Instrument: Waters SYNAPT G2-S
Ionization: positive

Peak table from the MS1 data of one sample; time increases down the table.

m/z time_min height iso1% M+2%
693.560 13.73 5.6e2 - -
616.526 13.73 5.4e2 - -
453.375 13.76 5.9e2 - -
578.153 13.76 5.6e2 - -
788.654 13.76 5.4e2 - -
810.665 13.76 4.4e2 - -
457.312 13.80 5.4e2 - -
743.576 13.80 4.3e2 - -
235.179 13.80 3.7e2 - -
743.609 13.83 5.7e2 - -
675.560 13.83 5.6e2 - -
776.562 13.83 5.6e2 - -
799.631 13.83 5.5e2 - -
385.354 13.83 5.5e2 - -
697.606 13.83 5.4e2 - -
822.679 13.83 5.3e2 - -
745.544 13.83 5.2e2 - -
608.552 13.83 4.8e2 - -
907.739 13.83 4.6e2 - -
125.112 13.89 4.0e2 - -
785.594 13.92 5.5e2 - -
227.210 13.92 5.3e2 - -
633.140 13.96 5.3e2 - -
882.723 13.99 5.5e2 - -
755.655 14.03 5.7e2 - -
862.712 14.03 5.1e2 - -
854.697 14.12 5.6e2 - -
879.704 14.12 5.0e2 - -
747.581 14.15 5.8e2 - -
332.346 14.15 5.6e2 - -
729.560 14.15 4.8e2 - -
729.599 14.22 5.9e2 - -
